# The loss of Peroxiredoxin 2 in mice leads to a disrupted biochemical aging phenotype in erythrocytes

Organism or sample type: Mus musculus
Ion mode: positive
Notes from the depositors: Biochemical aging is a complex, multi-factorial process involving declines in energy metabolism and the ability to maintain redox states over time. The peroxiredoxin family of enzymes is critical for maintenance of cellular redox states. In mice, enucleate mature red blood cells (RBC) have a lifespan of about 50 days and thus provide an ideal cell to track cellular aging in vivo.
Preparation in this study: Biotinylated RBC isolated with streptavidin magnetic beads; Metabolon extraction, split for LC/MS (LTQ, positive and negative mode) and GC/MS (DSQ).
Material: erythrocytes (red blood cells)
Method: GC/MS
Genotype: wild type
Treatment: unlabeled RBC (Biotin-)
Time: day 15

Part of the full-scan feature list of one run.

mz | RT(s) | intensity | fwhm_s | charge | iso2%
98.9 | 182 | 1.1e7 | 1 | - | -
183.5 | 182 | 2.0e6 | 1 | - | -
130.0 | 182 | 4.5e6 | 1 | - | -
221.1 | 183 | 8.2e7 | 1 | 1 | 12
220.0 | 183 | 6.1e6 | 1 | - | -
205.1 | 183 | 6.1e6 | 1 | - | -
219.3 | 183 | 2.1e6 | 1 | - | -
218.6 | 183 | 2.0e6 | 1 | - | -
206.1 | 183 | 1.6e6 | 1 | - | -
207.1 | 183 | 1.4e6 | 1 | 1 | 10
95.1 | 183 | 7.9e5 | 1 | - | -
225.1 | 183 | 5.4e5 | 1 | - | -
186.4 | 185 | 3.0e5 | 3 | - | -
86.2 | 186 | 3.7e5 | 2 | - | -
130.1 | 187 | 5.4e6 | 1 | - | -
144.1 | 187 | 1.6e6 | 1 | - | -
244.1 | 188 | 4.1e5 | 1 | 1 | 11
151.1 | 188 | 7.5e5 | 1 | - | -
146.2 | 190 | 5.8e5 | 1 | - | -
93.0 | 190 | 4.0e5 | 2 | - | -
147.1 | 191 | 9.0e6 | 1 | 1 | 8
153.0 | 191 | 5.5e6 | 1 | 1 | -
155.0 | 191 | 2.0e6 | 1 | 1 | 5
181.1 | 191 | 9.8e5 | 1 | 1 | -
66.1 | 191 | 9.0e5 | 1 | - | -
131.0 | 191 | 7.2e5 | 1 | - | -
151.8 | 191 | 3.3e5 | 1 | - | -
117.0 | 191 | 3.3e5 | 1 | - | -
183.1 | 191 | 3.2e5 | 1 | - | -
52.1 | 191 | 3.1e5 | 1 | - | -
79.1 | 191 | 2.8e5 | 2 | - | -
116.0 | 192 | 4.8e5 | 1 | - | -
149.1 | 196 | 4.6e5 | 1 | 1 | 17
56.1 | 198 | 1.2e6 | 1 | 1 | -
69.1 | 198 | 6.7e5 | 1 | - | -
144.1 | 198 | 5.1e5 | 1 | 1 | -
59.1 | 198 | 3.7e5 | 3 | - | -
89.1 | 198 | 5.6e5 | 1 | 1 | 10
72.3 | 200 | 8.2e5 | 2 | - | -
143.1 | 201 | 5.9e5 | 1 | - | -
147.1 | 202 | 1.1e7 | 1 | 1 | 8
66.1 | 202 | 9.0e5 | 1 | - | -
202.9 | 202 | 9.0e5 | 3 | 1 | 17
114.1 | 202 | 4.9e5 | 1 | - | -
131.1 | 202 | 4.9e5 | 2 | - | -
203.2 | 202 | 8.6e5 | 2 | 1 | 18
145.3 | 202 | 4.7e5 | 2 | - | -
58.1 | 203 | 9.6e6 | 1 | - | -
101.1 | 203 | 7.9e6 | 1 | - | -
86.1 | 203 | 2.8e6 | 1 | 1 | -
56.1 | 203 | 9.0e5 | 2 | - | -
57.1 | 203 | 4.9e5 | 2 | - | -
85.1 | 203 | 4.1e5 | 1 | - | -
144.1 | 204 | 1.4e7 | 1 | 1 | 4
116.1 | 204 | 4.8e6 | 1 | 1 | 5
102.1 | 204 | 4.5e6 | 1 | - | -
115.2 | 204 | 9.7e5 | 2 | - | -
143.1 | 204 | 9.6e5 | 2 | - | -
103.1 | 204 | 7.2e5 | 1 | - | -
142.2 | 204 | 6.7e5 | 1 | - | -
54.1 | 204 | 3.6e5 | 1 | - | -
73.0 | 204 | 3.3e7 | 1 | 1 | 24
70.1 | 204 | 2.1e7 | 1 | 1 | 22
159.1 | 204 | 9.4e6 | 1 | 1 | 4
69.1 | 204 | 3.5e6 | 1 | - | -
158.1 | 204 | 3.3e6 | 1 | - | -
59.1 | 204 | 2.0e6 | 1 | - | -
100.1 | 204 | 1.3e6 | 2 | - | -
68.1 | 204 | 1.2e6 | 1 | - | -
131.1 | 204 | 6.8e5 | 1 | - | -
55.1 | 204 | 6.1e5 | 1 | - | -
61.1 | 204 | 5.9e5 | 1 | 1 | 13
60.1 | 204 | 5.9e5 | 1 | - | -
64.4 | 204 | 5.0e5 | 1 | - | -
157.2 | 204 | 4.5e5 | 2 | - | -
71.8 | 206 | 3.2e5 | 2 | - | -
130.1 | 206 | 4.1e6 | 1 | 1 | 5
102.0 | 206 | 3.4e5 | 1 | - | -
129.2 | 207 | 6.0e5 | 2 | - | -
72.0 | 209 | 1.2e6 | 1 | - | -
58.1 | 209 | 5.4e5 | 2 | - | -
174.1 | 209 | 2.6e7 | 1 | 1 | 7
100.0 | 209 | 2.1e7 | 1 | 1 | 4
73.0 | 209 | 1.9e7 | 1 | 1 | -
59.0 | 209 | 6.9e6 | 1 | 1 | 3
86.1 | 209 | 3.6e6 | 1 | - | -
130.1 | 209 | 2.7e6 | 1 | - | -
172.8 | 209 | 1.4e6 | 2 | - | -
189.2 | 209 | 1.2e6 | 1 | 1 | -
117.1 | 209 | 8.9e5 | 1 | - | -
172.0 | 209 | 7.5e5 | 1 | - | -
131.1 | 209 | 7.2e5 | 1 | - | -
114.1 | 209 | 7.0e5 | 1 | - | -
116.1 | 209 | 6.2e5 | 1 | - | -
87.1 | 209 | 5.5e5 | 1 | - | -
79.7 | 209 | 3.6e5 | 1 | 1 | -
115.1 | 209 | 3.0e5 | 2 | - | -
158.2 | 209 | 3.0e5 | 1 | - | -
132.1 | 209 | 2.9e5 | 2 | - | -
171.0 | 209 | 2.9e5 | 1 | - | -
